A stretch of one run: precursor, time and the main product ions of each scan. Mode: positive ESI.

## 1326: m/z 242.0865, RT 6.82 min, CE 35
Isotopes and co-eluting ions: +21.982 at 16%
224.033	100
198.117	75
224.914	40
180.167	31
152.116	16
110.134	16
206.966	15
189.023	14
206.021	5

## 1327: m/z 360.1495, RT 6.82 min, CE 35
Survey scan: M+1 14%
324.770	100
342.925	32
342.166	14
136.145	9
289.001	8
198.085	8
180.138	7
127.126	4
162.947	3
245.125	3

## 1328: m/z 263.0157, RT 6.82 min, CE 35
244.975	100
217.170	53
227.153	26
228.121	20
147.128	13
134.051	11
148.150	11
199.078	9
203.023	5
209.213	4

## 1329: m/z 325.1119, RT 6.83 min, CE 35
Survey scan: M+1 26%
268.167	100
269.168	31
288.966	10
307.033	7
163.052	3
212.234	3
271.006	3
279.104	3
282.100	2
261.099	2

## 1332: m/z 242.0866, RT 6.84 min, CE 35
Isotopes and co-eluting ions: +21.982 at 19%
224.050	100
224.927	45
198.167	35
180.134	15
188.963	13
206.918	12
156.131	8
152.129	7
206.128	3

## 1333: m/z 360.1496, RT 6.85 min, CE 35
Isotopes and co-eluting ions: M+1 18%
324.873	100
342.971	36
136.079	20
342.311	17
288.719	12
119.114	11
323.975	9
306.882	8
198.173	4
145.008	3

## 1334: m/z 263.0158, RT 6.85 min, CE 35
245.007	100
217.148	44
227.046	31
228.132	22
134.164	9
130.134	9
148.183	8
185.028	5
147.112	5
199.120	4

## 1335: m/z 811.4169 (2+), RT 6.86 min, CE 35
736.610	100
680.147	50
737.483	21
788.191	19
1164.526	16
1165.575	11
666.194	10
723.106	9
681.039	8
793.127	8

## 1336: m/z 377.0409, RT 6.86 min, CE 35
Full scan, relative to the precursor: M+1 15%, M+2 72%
308.997	100
308.005	29

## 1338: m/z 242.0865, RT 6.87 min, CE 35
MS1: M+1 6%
224.080	100
225.065	41
198.141	20
188.998	15
206.994	13
180.155	10
177.097	7
152.164	4
206.178	4
130.163	3

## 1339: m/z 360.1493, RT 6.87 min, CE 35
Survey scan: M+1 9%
324.912	100
136.029	50
342.785	36
119.144	22
341.959	17
198.078	14
288.873	13
306.849	11
180.022	10
243.935	4

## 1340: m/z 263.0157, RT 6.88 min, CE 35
245.027	100
217.105	29
227.092	23
228.088	18
246.103	6
199.096	5
148.197	5
134.105	4
185.101	3
172.167	2

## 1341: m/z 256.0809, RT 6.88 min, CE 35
124.077	100

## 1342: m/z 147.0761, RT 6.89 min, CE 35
130.070	100

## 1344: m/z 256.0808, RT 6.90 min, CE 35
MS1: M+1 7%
124.092	100

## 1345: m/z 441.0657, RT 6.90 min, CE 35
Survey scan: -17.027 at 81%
423.142	100
343.935	64
423.915	52
312.066	40
333.315	12
362.769	5
381.170	5
352.817	4
217.224	4
376.941	3

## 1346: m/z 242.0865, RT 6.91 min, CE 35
224.068	100
224.960	36
189.100	16
198.089	14
207.062	12
206.261	7
177.141	6
234.139	5
235.103	5
180.124	5

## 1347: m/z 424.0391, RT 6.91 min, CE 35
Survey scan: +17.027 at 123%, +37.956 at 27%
343.909	100
405.162	91
406.223	65
162.117	50
291.362	32
318.250	29
322.359	25
195.132	24
293.784	21
284.892	17

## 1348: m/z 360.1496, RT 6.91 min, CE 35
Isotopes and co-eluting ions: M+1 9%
270.186	100
324.191	60
294.111	32
342.237	32
244.194	29
226.135	26
343.086	21
227.178	19
223.026	19
259.190	12

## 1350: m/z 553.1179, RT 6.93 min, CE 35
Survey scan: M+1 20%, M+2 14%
472.954	100
472.283	17
344.097	10
311.079	5
326.220	3
330.061	3
535.891	2

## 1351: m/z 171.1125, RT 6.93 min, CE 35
139.139	100
89.080	52
153.066	21
154.102	5
125.107	5
143.072	4
111.061	3

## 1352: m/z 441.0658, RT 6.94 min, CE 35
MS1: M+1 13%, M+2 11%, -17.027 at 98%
422.887	100
369.089	59
423.751	40
395.233	30
378.250	29
405.171	29
288.282	28
377.303	26
343.754	24
205.048	22

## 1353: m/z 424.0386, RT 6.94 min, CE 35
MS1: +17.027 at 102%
191.220	100
226.130	99
261.915	85
344.048	85
277.037	81
294.897	72
405.313	68

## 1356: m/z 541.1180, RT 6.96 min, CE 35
460.729	100
343.959	87
339.091	73
412.129	21
364.992	17
362.418	16
181.888	15
443.405	11
479.984	8
378.979	6

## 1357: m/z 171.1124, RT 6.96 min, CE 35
139.083	100
153.092	43
125.042	7
154.188	6
135.153	2

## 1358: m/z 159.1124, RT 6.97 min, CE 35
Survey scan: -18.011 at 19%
141.018	100
127.077	7
113.076	5
131.128	5
103.138	3
97.098	2

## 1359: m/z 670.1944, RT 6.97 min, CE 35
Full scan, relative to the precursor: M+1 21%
369.026	100
402.217	73
477.566	72
638.287	51
507.964	47
553.523	40
571.731	26
433.445	20
581.875	20
540.144	15

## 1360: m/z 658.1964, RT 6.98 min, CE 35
477.733	100
496.039	25
448.092	25
640.495	23
482.700	22
529.246	17
625.250	14
415.832	13
364.725	12
210.896	12

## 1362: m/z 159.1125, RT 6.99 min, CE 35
141.038	100
142.106	13
127.076	4
103.110	4
114.142	3
113.084	3
97.018	3
115.129	2

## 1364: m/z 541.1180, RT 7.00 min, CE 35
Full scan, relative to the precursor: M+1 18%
343.996	100
182.083	25
339.109	24
378.691	10
523.932	10
369.424	9
385.193	7
361.264	7
466.245	5
379.411	5

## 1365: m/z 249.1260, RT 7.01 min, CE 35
118.103	100
173.196	8
115.076	3
231.088	3

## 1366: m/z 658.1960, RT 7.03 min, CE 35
477.832	100
398.016	8
365.090	7
496.069	6
483.266	5
527.000	4
524.372	4
283.904	4
640.293	4
632.161	3

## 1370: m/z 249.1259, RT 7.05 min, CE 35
118.103	100
173.025	25
115.091	7
231.139	4
174.887	3

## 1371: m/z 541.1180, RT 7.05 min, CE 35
339.108	100
344.005	92
379.063	42
422.306	30
407.273	27
336.680	23
361.217	20
524.027	18
378.170	16
321.086	16

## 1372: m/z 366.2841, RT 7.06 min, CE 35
248.966	100
321.940	4
173.028	3
236.994	3
204.044	3
329.801	2

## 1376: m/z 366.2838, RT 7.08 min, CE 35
249.092	100
237.150	6
172.977	4
291.200	3
349.340	3
322.150	3
184.937	2

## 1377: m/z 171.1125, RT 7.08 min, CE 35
139.103	100
153.081	75
72.067	25
125.002	11
143.141	11
135.153	9
154.156	9
127.123	7
113.117	3
86.115	2

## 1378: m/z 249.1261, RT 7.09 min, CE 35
173.046	100
114.996	36
231.064	16
116.945	14
175.035	6
232.091	2

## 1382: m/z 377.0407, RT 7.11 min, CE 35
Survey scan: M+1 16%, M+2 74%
308.974	100
307.974	33

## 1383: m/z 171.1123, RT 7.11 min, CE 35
89.110	100
153.087	37
139.106	35
143.178	6
154.192	6
135.176	4
141.059	3
127.048	3
130.132	2
115.128	2

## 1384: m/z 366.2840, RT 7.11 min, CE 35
249.031	100
321.992	12
204.160	10
276.042	9
203.156	9
306.027	7
250.786	5
237.054	4
173.110	4
291.088	4

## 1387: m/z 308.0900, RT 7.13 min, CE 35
179.160	100
162.134	26
233.096	17
290.140	6
244.109	5
280.056	4
144.116	3

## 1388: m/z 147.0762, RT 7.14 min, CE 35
130.189	100
101.109	2

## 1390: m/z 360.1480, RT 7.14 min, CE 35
324.931	100
342.871	52
342.047	31
324.009	18
288.790	15
118.157	7
316.019	7
180.036	7
270.071	5
306.983	5

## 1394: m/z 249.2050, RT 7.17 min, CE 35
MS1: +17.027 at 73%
173.018	100
115.000	31
117.056	11
231.062	11
175.036	9
101.054	7

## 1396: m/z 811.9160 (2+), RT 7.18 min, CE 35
736.749	100
737.618	89
680.242	59
681.083	35
1165.551	23
788.368	21
666.575	20
789.085	18
722.846	15
793.733	13

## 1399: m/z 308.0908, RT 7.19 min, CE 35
179.159	100
162.160	26
233.126	17
280.119	11
244.055	9
290.155	6
265.987	4
144.070	3
245.076	3
202.100	3

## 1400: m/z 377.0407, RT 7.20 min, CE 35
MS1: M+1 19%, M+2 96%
308.953	100
307.954	32

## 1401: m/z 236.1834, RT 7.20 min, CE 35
166.178	100
218.135	44
176.132	23
208.197	14
151.051	13
191.230	12
219.032	11
189.908	10
204.071	8
221.152	7

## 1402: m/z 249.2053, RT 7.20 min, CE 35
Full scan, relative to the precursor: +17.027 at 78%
173.097	100
115.067	36
117.109	12
230.991	11
174.983	8
101.062	6
202.954	2

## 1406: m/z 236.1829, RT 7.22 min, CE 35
166.090	100
218.013	30
176.068	25
180.136	19
159.196	18
189.983	16
151.192	11
203.939	4
219.004	3
174.163	2

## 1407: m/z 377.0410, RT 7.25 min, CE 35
308.978	100
307.977	31

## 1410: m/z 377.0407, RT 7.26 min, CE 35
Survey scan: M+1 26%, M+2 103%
308.988	100
308.050	34

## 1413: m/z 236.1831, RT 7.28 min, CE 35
166.169	100
217.946	33
175.973	17
190.133	9
218.864	3
221.150	3
150.179	3
125.897	3
145.166	2

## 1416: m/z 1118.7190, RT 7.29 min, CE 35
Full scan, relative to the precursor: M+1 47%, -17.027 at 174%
667.281	100

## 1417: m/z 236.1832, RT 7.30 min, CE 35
166.127	100
218.201	47
190.187	28
180.209	23
176.123	19
200.148	14
151.116	11
208.049	8
159.137	7
219.001	6

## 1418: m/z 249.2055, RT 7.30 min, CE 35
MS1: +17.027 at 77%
173.032	100
115.134	28
118.159	14
117.093	13
231.129	8
175.133	7
100.977	7

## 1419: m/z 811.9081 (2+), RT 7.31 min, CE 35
736.801	100
680.266	50
737.520	48
788.558	29
681.052	21
1165.552	20
666.507	17
722.882	16
793.638	12
1066.529	10

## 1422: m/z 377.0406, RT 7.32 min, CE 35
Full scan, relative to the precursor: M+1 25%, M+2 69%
308.977	100
307.947	31

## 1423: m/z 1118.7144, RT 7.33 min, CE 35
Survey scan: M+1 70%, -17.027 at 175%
668.441	100
1090.415	62

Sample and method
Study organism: Brassica oleracea var. capitata
MS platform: LTQ-FT (Thermo Fisher Scientific)
This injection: organism: Brassica oleracea var. capitata; cultivar: YR Tenkuu; tissue: leaf
Study: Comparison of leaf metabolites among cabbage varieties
